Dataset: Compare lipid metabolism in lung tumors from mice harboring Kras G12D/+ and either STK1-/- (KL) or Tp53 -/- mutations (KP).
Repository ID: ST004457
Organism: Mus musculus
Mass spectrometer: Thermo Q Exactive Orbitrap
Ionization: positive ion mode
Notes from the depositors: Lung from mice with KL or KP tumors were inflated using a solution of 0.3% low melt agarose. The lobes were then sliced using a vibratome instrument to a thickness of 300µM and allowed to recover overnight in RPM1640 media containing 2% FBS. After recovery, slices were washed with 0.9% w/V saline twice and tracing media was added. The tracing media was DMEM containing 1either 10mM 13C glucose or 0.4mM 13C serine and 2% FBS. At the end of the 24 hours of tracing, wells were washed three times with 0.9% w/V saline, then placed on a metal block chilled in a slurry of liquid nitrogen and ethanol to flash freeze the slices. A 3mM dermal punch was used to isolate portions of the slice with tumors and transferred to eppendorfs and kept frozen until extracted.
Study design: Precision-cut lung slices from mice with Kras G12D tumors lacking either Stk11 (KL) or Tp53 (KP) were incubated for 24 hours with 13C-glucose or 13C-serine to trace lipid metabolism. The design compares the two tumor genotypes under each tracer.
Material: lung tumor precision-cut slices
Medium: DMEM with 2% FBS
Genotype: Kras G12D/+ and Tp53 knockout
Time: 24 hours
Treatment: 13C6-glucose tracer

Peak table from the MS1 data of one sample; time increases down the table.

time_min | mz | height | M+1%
7.76 | 269.247 | 1.1e6 | 17
7.77 | 572.371 | 1.4e6 | 32
7.77 | 575.381 | 7.5e5 | 27
7.77 | 518.405 | 5.9e5 | 30
7.79 | 628.499 | 7.8e5 | 35
7.80 | 389.268 | 8.0e5 | 27
7.80 | 518.300 | 5.5e5 | 29
7.80 | 358.295 | 4.7e5 | 20
7.81 | 344.261 | 7.0e5 | -
7.81 | 553.342 | 5.1e5 | -
7.82 | 504.342 | 4.2e6 | 26
7.82 | 514.380 | 1.3e6 | -
7.82 | 485.370 | 1.2e6 | 23
7.82 | 513.365 | 8.3e5 | 19
7.82 | 532.338 | 5.0e5 | 27
7.83 | 510.355 | 2.4e6 | 27
7.84 | 545.361 | 1.2e6 | 31
7.85 | 556.397 | 9.7e5 | 28
7.86 | 554.347 | 9.4e5 | 29
7.86 | 360.352 | 6.2e5 | 25
7.86 | 532.365 | 1.9e6 | 29
7.86 | 530.324 | 1.8e6 | 30
7.86 | 514.355 | 1.7e6 | -
7.86 | 327.232 | 6.0e5 | 23
7.87 | 280.263 | 7.8e5 | 18
7.88 | 584.473 | 8.8e5 | 32
7.89 | 518.405 | 1.2e6 | 31
7.89 | 523.360 | 1.1e6 | 29
7.90 | 551.381 | 1.3e6 | 25
7.90 | 495.321 | 1.1e6 | 25
7.90 | 552.366 | 5.7e5 | 34
7.91 | 548.371 | 2.4e6 | 32
7.91 | 608.428 | 7.7e5 | 36
7.92 | 441.307 | 1.0e6 | 15
7.92 | 443.323 | 9.7e5 | 18
7.92 | 468.308 | 5.9e5 | 30
7.92 | 476.253 | 5.5e5 | 26
7.93 | 462.295 | 1.5e6 | 23
7.94 | 313.273 | 9.0e5 | 20
7.94 | 466.389 | 7.1e5 | 36
7.96 | 305.247 | 7.0e5 | 23
7.96 | 379.284 | 7.0e5 | 24
7.96 | 554.176 | 4.9e5 | 35
7.97 | 482.261 | 6.5e5 | -
7.98 | 540.447 | 9.7e5 | 32
7.99 | 338.341 | 4.6e5 | 24
8.00 | 354.336 | 5.8e5 | 20
8.00 | 506.361 | 8.6e5 | 28
8.01 | 674.463 | 6.1e5 | 37
8.01 | 620.410 | 5.8e5 | 35
8.01 | 666.471 | 5.0e5 | 33
8.05 | 508.376 | 1.6e6 | 30
8.08 | 546.353 | 1.5e6 | 27
8.09 | 527.381 | 2.8e6 | 25
8.11 | 686.357 | 2.5e6 | 37
8.12 | 697.360 | 5.7e6 | 30
8.12 | 1290.629 | 3.8e6 | 72
8.12 | 669.330 | 2.6e6 | 36
8.12 | 972.480 | 2.0e6 | 102
8.12 | 656.808 | 1.4e6 | 65
8.12 | 581.242 | 1.1e6 | 32
8.12 | 974.958 | 9.9e5 | 94
8.13 | 675.260 | 1.8e6 | 34
8.13 | 1295.585 | 1.2e6 | 71
8.13 | 1273.603 | 8.3e5 | 69
8.13 | 705.341 | 7.7e5 | 35
8.13 | 1291.131 | 6.3e5 | 52
8.13 | 730.566 | 5.9e5 | 50
8.14 | 696.353 | 4.9e6 | -
8.14 | 669.486 | 6.2e5 | 47
8.14 | 668.347 | 6.0e5 | 27
8.14 | 666.330 | 4.8e5 | 36
8.14 | 684.396 | 5.2e5 | 34
8.16 | 678.470 | 3.2e6 | 35
8.18 | 608.392 | 1.5e6 | 37
8.18 | 504.306 | 8.1e5 | 26
8.19 | 636.460 | 1.1e6 | 36
8.19 | 808.570 | 8.8e5 | 48
8.19 | 676.416 | 5.2e5 | 42
8.20 | 622.408 | 4.5e6 | 39
8.20 | 732.479 | 6.1e5 | 41
8.21 | 686.541 | 6.5e5 | 37
8.22 | 676.455 | 9.9e5 | 40
8.23 | 566.382 | 9.0e5 | 28
8.28 | 580.361 | 5.6e5 | 32
8.30 | 642.515 | 8.2e5 | 35
8.31 | 549.362 | 4.1e6 | 26
8.31 | 562.326 | 1.2e6 | 26
8.31 | 537.414 | 4.8e5 | -
8.32 | 604.311 | 5.0e5 | -
8.32 | 539.421 | 4.9e5 | -
8.38 | 598.489 | 7.9e5 | 35
8.40 | 703.538 | 2.3e6 | 40
8.41 | 504.306 | 3.5e6 | 29
8.41 | 963.641 | 2.3e6 | 50
8.41 | 985.624 | 9.3e5 | 50
8.41 | 692.486 | 5.4e5 | 42
8.41 | 966.651 | 5.3e5 | 46
8.41 | 757.546 | 5.2e5 | 42
8.41 | 520.280 | 4.8e5 | 24
8.41 | 680.450 | 1.8e6 | 36
8.41 | 526.288 | 7.1e5 | 26
8.41 | 683.460 | 5.3e5 | 33
8.42 | 523.325 | 1.7e6 | 27
8.42 | 560.391 | 5.9e5 | 25
8.43 | 664.455 | 1.2e6 | 59
8.44 | 669.332 | 2.1e6 | 36
8.48 | 554.463 | 7.7e5 | 31
8.49 | 550.388 | 9.3e5 | 32
8.51 | 666.472 | 9.2e5 | 39
8.52 | 721.487 | 4.6e5 | 39
8.54 | 716.532 | 5.5e5 | 38
8.56 | 543.419 | 1.9e6 | 32
8.59 | 510.437 | 5.5e5 | 28
8.60 | 678.471 | 4.3e6 | 39
8.69 | 672.506 | 6.9e5 | -
8.70 | 732.480 | 4.8e5 | 39
8.77 | 830.555 | 6.1e5 | 46
8.78 | 530.358 | 6.9e5 | 31
8.79 | 565.400 | 3.1e6 | 29
8.80 | 508.376 | 3.1e6 | 31
8.80 | 542.412 | 5.8e5 | -
8.80 | 538.387 | 5.4e5 | -
8.80 | 551.392 | 5.1e5 | 28
8.81 | 628.195 | 6.9e5 | 47
8.81 | 508.412 | 6.1e5 | 25
8.82 | 510.392 | 2.2e6 | 33
8.82 | 511.283 | 5.8e5 | 29
8.88 | 501.372 | 1.9e6 | 31
8.88 | 523.354 | 8.7e5 | 25
8.94 | 637.306 | 5.6e5 | 30
8.95 | 654.333 | 7.5e5 | 39
8.96 | 594.414 | 9.8e5 | 34
8.97 | 771.646 | 5.1e6 | 48
8.97 | 793.628 | 2.0e6 | 51
9.11 | 539.393 | 8.0e5 | 31
9.15 | 655.585 | 2.4e6 | 43
9.19 | 790.560 | 1.8e6 | 48
9.20 | 755.561 | 1.2e6 | 47
9.20 | 760.516 | 1.1e6 | 48
9.20 | 738.534 | 6.3e5 | 45
9.23 | 793.627 | 3.1e6 | 50
9.27 | 552.403 | 6.9e5 | 34
9.34 | 948.331 | 4.7e5 | 35
9.40 | 657.235 | 9.5e5 | 27
9.44 | 619.614 | 1.5e6 | 43
9.51 | 788.544 | 8.1e5 | 45
9.53 | 508.437 | 1.5e6 | 33
9.55 | 702.214 | 5.8e5 | 61
9.63 | 925.521 | 6.2e5 | 44
9.68 | 604.433 | 6.2e5 | 35
9.70 | 622.444 | 4.6e6 | 36
9.70 | 644.426 | 4.9e5 | 35
9.80 | 748.549 | 1.3e6 | 41
9.83 | 803.543 | 1.3e6 | 55
9.85 | 606.476 | 1.5e6 | 35
9.90 | 788.544 | 5.9e5 | 49
9.96 | 746.532 | 1.4e6 | 43
10.02 | 927.535 | 6.2e5 | 59
10.04 | 512.196 | 2.1e6 | 21
10.04 | 854.939 | 6.4e5 | 90
10.05 | 832.957 | 1.8e6 | 89
10.05 | 1153.719 | 1.0e6 | 69
10.05 | 1686.890 | 6.0e5 | 89
10.06 | 749.542 | 1.1e6 | 36
10.06 | 860.312 | 9.9e5 | 39
10.10 | 510.451 | 2.4e6 | 35
10.10 | 759.928 | 1.5e6 | 83
10.11 | 862.623 | 2.3e6 | 47
10.11 | 1518.851 | 6.6e5 | 81
10.12 | 657.234 | 3.6e6 | 27
10.12 | 1540.833 | 1.0e6 | 86
10.12 | 1065.703 | 8.1e5 | 55
10.12 | 781.910 | 5.8e5 | 86
10.12 | 580.433 | 1.1e6 | 33
10.16 | 697.511 | 1.0e6 | 37
10.16 | 521.456 | 5.5e5 | 33
10.17 | 694.501 | 1.1e6 | 41
10.18 | 776.231 | 6.0e5 | 72
10.19 | 577.416 | 6.7e5 | 31
10.19 | 572.461 | 5.6e5 | 26
10.20 | 772.548 | 1.7e6 | 48
10.20 | 749.543 | 1.7e6 | 43
10.20 | 812.526 | 5.2e5 | 48
10.22 | 606.448 | 2.5e6 | 32
10.23 | 609.458 | 1.0e6 | 35
10.24 | 1169.713 | 8.6e5 | 57
10.24 | 822.547 | 6.1e5 | 45
10.25 | 651.494 | 2.7e6 | 41
10.25 | 774.563 | 1.1e6 | 45
10.25 | 854.537 | 4.8e5 | 40
10.26 | 646.539 | 2.8e6 | 45
10.26 | 1153.718 | 7.8e5 | 63
10.26 | 611.501 | 5.0e5 | 43
10.26 | 1156.736 | 8.7e5 | 64
10.27 | 564.400 | 6.1e5 | 33
10.27 | 507.476 | 4.8e5 | 38
10.33 | 550.481 | 7.0e5 | 41
10.33 | 547.471 | 1.7e6 | 41
10.33 | 817.559 | 7.4e5 | -
